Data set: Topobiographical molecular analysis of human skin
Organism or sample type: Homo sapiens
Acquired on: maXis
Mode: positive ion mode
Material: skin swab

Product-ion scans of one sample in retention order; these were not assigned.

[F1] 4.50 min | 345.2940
226.2162	100
227.2196	26
163.0754	17
105.0329	13
164.0787	5
280.2109	5

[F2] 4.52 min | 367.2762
365.1343	100
365.1952	16
239.1141	10
234.1413	9
243.0984	9
262.1187	8
349.1924	8
128.0664	8
215.1081	8
248.1785	7
351.1605	7
133.0961	7
291.2095	7
108.9951	7
259.0953	7
349.2593	7
333.2047	6
348.2543	5

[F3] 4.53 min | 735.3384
691.2947	100
274.1803	97
387.2467	97
688.6398	93
121.0620	90
353.7138	90
512.9760	90
605.1814	90
687.4038	90
608.8748	86
623.6960	86
139.0703	83
149.0943	83
165.0664	83
124.0797	79
448.2527	79
474.3015	76
536.7920	76
133.0871	72
166.0897	72
184.0697	72
195.1005	72
203.1406	72
227.0380	72
282.1147	72
330.2168	72
433.1983	72
535.3282	72
655.2874	72
667.2507	72
701.4568	72
715.3453	72
128.9658	69
175.1128	69
283.0840	69
325.2141	69

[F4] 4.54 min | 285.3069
240.2314	100
241.2370	20
201.1872	9
125.1316	6
229.2180	5
227.0560	5
208.1039	5
211.0656	5
243.1462	5
267.1578	5
268.2671	5
177.1630	4
187.1656	4
242.2789	4
243.1214	4
265.2148	4
269.1731	4
89.0561	4
167.1033	4

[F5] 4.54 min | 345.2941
226.2165	100
227.2258	26
105.0333	22
163.0743	20
193.1255	10
294.1792	10
292.1911	9
108.0590	9
296.1158	8
157.1009	8
164.0731	8
224.0938	8
180.1712	8
203.1236	7
228.2249	7
165.0844	6
343.1250	6
283.1920	5
343.2261	5

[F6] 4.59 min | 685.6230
240.2320	100
343.2960	74
344.2977	23
241.2354	12
365.2809	5

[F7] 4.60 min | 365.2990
262.2137	100
307.2716	55
126.0531	32
308.2751	27
240.2328	21
263.2250	18
243.0996	17
322.2913	15
123.0851	12
191.0918	12
363.7639	12
177.8490	11
93.0493	10
341.8091	10
200.1339	9
321.1181	9
261.2086	9
285.2825	9
153.0996	9
169.0596	9
179.0627	9
233.0961	9
307.0533	9
321.2907	9

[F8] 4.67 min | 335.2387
316.2850	100
150.0605	84
276.0994	81
149.0588	78
213.0748	78
265.0866	78
105.0687	72
284.9669	66
333.3164	66
113.0590	62
321.2891	62
290.1690	59
317.2923	59
333.2039	59
165.1290	53

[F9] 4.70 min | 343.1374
240.2326	100
163.0755	95
105.0321	33
143.0703	24
309.0787	22
153.0172	21
313.0673	21
241.2367	20
239.0667	18
256.0689	16
286.0741	16
285.0716	15
194.0177	14
164.0809	13
282.0479	13
327.1494	13
153.0929	12
135.0446	12
210.0657	12
253.0824	12
119.0513	11
165.0868	11
289.2013	11
127.1120	11
270.1525	11
312.1045	11
153.1341	10
261.1444	10
309.2061	10
341.2543	10
91.0541	10
208.1297	10
220.0998	10
235.0916	10
245.1934	10
259.1435	10

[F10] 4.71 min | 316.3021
280.2629	100
149.0591	31
281.2686	30
250.2537	24
279.1951	18
264.2461	12
143.1036	10
298.2708	10
261.1880	8
263.2397	8
103.0528	7
279.2501	7
251.2525	7
251.2055	7
97.1066	6
166.9979	6
123.0630	6
264.0860	6
167.0365	6
281.2062	6
215.1228	6
208.9393	5
248.2414	5
105.0322	5
280.3276	5

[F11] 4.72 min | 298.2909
280.2637	100
257.2483	50
275.2567	21
281.2664	21
250.2510	14
239.2415	10
109.0637	10
123.1182	9
248.2306	8
251.2587	7
135.1131	7
187.1684	7
97.1007	6
110.1085	6
166.1359	6
208.0036	6
210.0992	6
139.1102	6
262.2530	6
263.2410	6
149.0878	6
170.0098	6
249.2386	6
121.0993	5
150.0645	5
182.1622	5
221.1158	5
239.1205	5
260.2426	5
264.2607	5
276.2614	5
173.1492	5
191.1441	5
193.1919	5
240.2322	5
276.0898	5

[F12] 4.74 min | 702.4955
316.2851	100
280.2632	31
298.2717	27
299.2814	23
288.2909	21
250.2510	16
248.2377	14
317.2884	13
278.2426	13
318.2941	13
485.4681	11
640.0780	10
571.2723	10
183.1160	10
316.3584	10
133.0846	9
134.1074	9
300.2848	9
648.3386	9
105.0699	9
261.1638	9
348.7173	9
387.2466	9
389.1896	9
433.2480	9
542.2874	9
602.3138	9
110.1043	8
177.1127	8
197.1330	8
252.2544	8
272.1266	8
340.1901	8
365.7004	8
685.3716	8
163.0749	8

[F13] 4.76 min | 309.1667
161.0591	100
162.0672	91
229.0851	89
277.1247	68
255.1037	60
235.0785	59
203.0867	57
178.0794	56
165.0715	55
137.0600	53
107.0479	51
171.0806	50
156.0882	48
133.0654	47
145.0965	45
267.0984	43
102.0482	42
163.0766	42
281.1553	40
207.1470	35
121.0642	34
236.0742	34
115.0534	33
157.0958	32
195.0727	31
265.0982	31
253.0805	30
274.1967	30
219.0598	28
177.0571	27
194.0549	27
202.1004	27
212.0542	27
275.2031	27
109.0678	26
109.1010	25

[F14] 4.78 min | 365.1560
269.0751	100
120.0861	96
167.0750	96
325.1566	88
328.1930	88
245.0969	85
329.2095	85
117.0704	81
193.0840	81
336.8868	81
165.0919	77
167.1444	77
215.0237	77
304.2344	77
331.2254	77
338.1798	77
105.0320	73
142.0757	73
177.1259	73
265.0982	73
347.1913	69
363.2125	65
363.1584	58

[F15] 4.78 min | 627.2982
625.3125	100
105.0382	83
285.1045	83
301.0662	83
388.2213	83
544.2845	83
473.1848	77
211.1337	73
227.1295	73
453.2882	73
183.1294	70
200.1507	70
536.7365	70
575.3088	70
625.3564	70
97.0302	67
129.0651	67
248.1160	67
589.2452	67
128.1069	63
146.0968	63
173.1346	63
210.0904	63
301.1869	63
516.1100	63
591.3126	63
608.2974	50
607.2870	47
611.3419	47
613.3920	43

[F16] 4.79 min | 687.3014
685.3283	100
628.2521	84
332.1052	66
379.2173	66
566.7571	66
400.6509	63
195.1337	61
401.2401	61
550.3476	61
124.0021	58
218.0428	58
314.8783	58
345.1326	58
438.7774	58
235.1251	55
238.9543	55
149.0602	53
165.0357	53
202.1329	53
211.0713	53
321.0397	53
364.7124	53
394.2339	53
405.9531	53
451.2756	53
485.2445	53
627.2626	53
179.0840	50
209.1577	50
227.0438	50
235.1464	50
241.1475	50
365.1226	50
684.8308	50
337.1643	47
668.3732	47

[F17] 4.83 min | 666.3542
649.3063	100
155.0700	44
650.3124	30
651.3187	14
156.0736	13
173.0809	12
113.0590	8
217.1068	8
127.0738	8
111.0429	6
664.3140	5
288.2913	5
155.1043	5
342.8539	5
605.2735	5
652.3058	4
450.0265	4
609.3428	4
145.0660	4
199.0931	4

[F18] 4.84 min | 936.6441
288.2888	100
289.2900	33
604.7607	12
131.0854	11
286.2808	10
508.9760	10
883.0895	10
252.0461	10
625.2062	10
197.0966	9
351.2290	9
251.0709	9
421.2567	9
466.9347	9
760.4954	9
830.5047	9
495.2372	8
621.0671	8
623.0357	8
106.0840	8
131.0490	8
152.0756	8
173.1321	8
213.1097	8
220.1382	8
323.1414	8
392.2195	8
703.2569	8
717.9211	8
824.2370	8
507.3199	7
270.2750	6
301.1520	6

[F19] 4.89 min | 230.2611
228.2676	100
116.0744	42
117.0726	42
198.1531	42
106.0881	41
128.0620	39
135.0784	39
158.1517	37
193.1282	37
141.9548	36
199.0637	36
212.2457	36
175.1522	34
186.9586	31
96.9586	27
213.2392	22

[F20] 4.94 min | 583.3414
405.0524	100
581.3273	94
425.2036	88
574.7844	88
507.3311	84
520.3554	81
151.0744	72
347.1944	72
149.0627	69
191.0671	69
221.1570	69
549.7063	69
149.0943	66
181.1305	66
137.1311	62
190.0900	62
199.0805	62
235.1343	62
293.1706	62
309.1751	62
360.2610	62
365.1303	62
399.2409	62
407.1959	62
417.2468	62
551.3707	62
153.0578	59
353.2128	59
395.2074	59
411.2903	59
413.2158	59
535.2130	59
544.3680	59
549.3008	59
580.3657	56
569.2897	50

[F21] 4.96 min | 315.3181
254.2469	100
149.0597	81
298.2718	61
280.2645	52
299.2739	35
105.0315	24
245.2183	19
255.2506	18
171.1028	16
263.2518	14
268.2702	14
125.0982	13
265.1273	13
203.9347	12
175.1496	12
105.0667	11
163.0723	11
96.0710	10
150.0570	10
173.1373	10
215.0645	10
259.1594	10
273.1788	10
295.2132	10
111.0796	10
121.9517	9
133.0962	9
277.2172	9
136.8937	9
233.1143	9
279.1438	9
297.2149	9
300.2870	9
106.0373	8
109.0989	8
189.1072	8

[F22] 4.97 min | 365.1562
348.2535	100
363.1666	95
247.1367	62
100.0556	59
317.1049	59
105.0330	54
165.1327	54
283.1441	54
324.1965	54
353.7809	54
184.1289	51
209.1548	51
243.0996	49
363.2054	44
363.2545	44

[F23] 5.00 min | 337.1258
335.2192	100
209.0513	44
192.1348	39
139.1077	38
257.1151	36
234.0562	31
295.1517	31

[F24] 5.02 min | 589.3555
401.2191	100
571.3144	50
415.2331	49
383.2075	47
227.1293	35
213.1105	35
553.2976	31
397.2204	24
384.2103	23
402.2178	22
228.1310	17
125.0953	16
365.1898	13
416.2356	13
555.3172	12
573.3245	10
572.3100	10
107.0866	10
398.2245	9
153.0896	9
381.2177	8
535.2872	8
554.2964	8
97.1007	7
193.1172	7
214.1145	7
536.2828	7
206.1125	7
303.6971	6
191.1110	6
326.1217	6
431.2638	6
557.3459	6
121.0992	6
328.7010	6
555.4266	6

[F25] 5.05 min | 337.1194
298.1171	100
327.1709	100
107.0877	96
273.1442	96
141.0656	92
161.0955	92
245.1872	92
249.2133	92
222.1160	88
186.0765	79
203.1603	79
335.2161	67
299.1115	54

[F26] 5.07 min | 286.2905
268.2643	100
269.2666	21
238.2547	14
270.2654	8
109.0981	7
286.2867	7
217.1931	6
269.3033	6
111.1162	6
250.2549	5
165.1275	5
125.1315	5
127.1523	4
137.1333	4
149.0577	4
198.1977	4
263.1110	4

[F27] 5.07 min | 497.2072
337.1033	100
477.1759	76
121.0969	71
379.6663	68
487.7438	68
271.1007	65
360.1853	65
385.1755	65
441.2085	65
477.2932	65
376.1261	62
392.0144	62
115.0740	59
233.1566	59
249.1472	59
268.1691	59
197.1886	56
211.1318	56
250.1776	56
251.1565	56
417.3277	56
479.2870	56
495.3288	44
461.2868	38

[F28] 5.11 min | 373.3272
254.2474	100
255.2505	19
279.2034	6
135.0760	5
286.1830	5
123.0409	5
146.0823	5
238.1282	5
268.1366	5
278.0883	5
281.1602	5
200.0887	4
223.0472	4
247.1549	4
264.0438	4
102.0521	4
127.0694	4
154.1271	4
314.2328	4
337.2370	4
363.2329	4
261.0735	4
311.2163	4

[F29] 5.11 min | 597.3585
595.3536	100
227.1284	55
123.0806	37
212.1412	32
335.1846	28
475.3146	26
533.3514	24
155.1036	22
175.1495	22
441.2127	22
467.2738	22
197.0490	21
249.0907	21
260.1235	21
319.1401	21
355.2144	21
385.1287	21
583.3210	21
137.0937	20
193.0718	20
213.0428	20
337.1056	20
399.2762	20
411.2013	20
411.2416	20
425.1622	20
453.1525	20
527.3718	20
579.3891	20
594.3247	19
389.2370	18

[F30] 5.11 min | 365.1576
293.2249	100
345.2284	79
147.0788	71
171.9854	71
228.7996	71
229.1425	71
267.1218	71
344.0732	71
230.1458	68
301.1453	68
363.2093	46

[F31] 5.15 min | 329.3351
268.2620	100
269.2685	17
149.0587	14
286.2839	9
105.0338	9
196.1375	5
297.2045	5
275.0795	5
243.1094	5
121.1013	4
179.0414	4
245.0625	4
305.2963	4
155.1110	4
203.1262	4

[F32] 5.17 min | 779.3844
437.1935	100
438.1990	25
365.1341	16
119.0859	8
366.1336	4
415.2070	4
439.2000	4

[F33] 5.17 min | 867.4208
453.1674	100
454.1703	33
455.1700	13
437.1911	8
456.1699	6
268.2605	5
371.3241	4

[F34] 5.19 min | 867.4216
453.1674	100
454.1683	47
455.1653	18
451.2701	7
865.4530	6
437.1906	5
263.0850	5
223.1005	5
519.9828	4
133.0685	4
143.0844	4
263.0011	4
620.2885	4

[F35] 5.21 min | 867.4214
453.1686	100
454.1695	18
455.1713	17
437.1967	8
475.2178	7
131.0853	6
424.2608	6
177.0490	6
231.0938	5
471.2662	5
564.5911	5
185.0742	5
453.3253	5
143.0869	5
182.0547	5
451.2793	5
455.2117	5
154.0752	4
212.0399	4
438.1937	4
95.0486	4
169.0957	4
245.1434	4
334.2134	4
417.2018	4
437.1503	4
678.4303	4

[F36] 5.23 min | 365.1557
363.2182	100
197.1358	74
349.2373	74
269.1112	71
95.0836	68
250.2596	68
257.1886	68
345.1069	68
109.0990	65
243.0997	65
319.2257	65
343.1780	65
107.0898	61
205.1945	61
292.0450	61
297.1088	61
298.1206	61
363.1707	58

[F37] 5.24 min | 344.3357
308.2943	100
163.0754	57
326.3062	31
309.3000	30
105.0335	25
278.2832	21
327.2192	8
225.2274	7
118.0707	7
342.3747	7
318.1007	7
251.1947	7
111.1163	6
217.1983	6
237.1141	6
266.2780	6
290.2918	6
291.2625	6
303.1536	6
155.1459	6
163.9827	6
212.0749	6
227.1819	6
306.2771	6
310.3099	6
327.1819	6
91.0541	6
121.0993	6
228.1598	6
327.2821	6
93.0705	6
148.1176	6
165.0764	6
173.0458	6
242.2388	6
286.9305	6

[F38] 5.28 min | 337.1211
335.2279	100
335.2208	87
166.0179	55
307.6667	55
105.0667	47
218.0722	47
106.0369	43
185.0716	43
193.0619	43
335.1247	43
209.1146	40
251.2039	40
275.2610	40

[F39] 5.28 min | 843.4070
415.2000	100
283.1407	76
181.1117	74
715.3184	68
378.7257	63
520.8135	58
841.3300	58
481.2104	55
187.0296	53
364.2000	53
380.7598	53
517.3573	53
523.0482	53
111.0492	50
236.0528	50
378.1649	50
433.2064	50
452.2644	50
601.3039	50
602.2794	50
615.1898	50
681.4168	50
697.2853	50
809.5932	50
416.2154	47
671.2930	47
698.3220	47
455.1967	45
840.4129	45
627.2648	42
119.0823	39

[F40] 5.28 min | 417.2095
119.0854	100
120.0884	24
135.0809	20
103.0528	15
415.2168	10
281.1404	9
247.0648	7
147.0688	7
282.1480	7
397.2001	7
117.0719	7
94.0765	6
105.0676	6
251.0905	6
324.1320	6
142.0757	6
104.0583	6
157.0808	6
163.1155	6
257.9925	6
263.1466	6
264.8716	6
91.0579	6
133.0641	6
137.1031	6
263.1208	6
350.2150	6
113.0632	5
143.1084	5
149.0190	5
229.1457	5
245.1498	5
107.0839	5
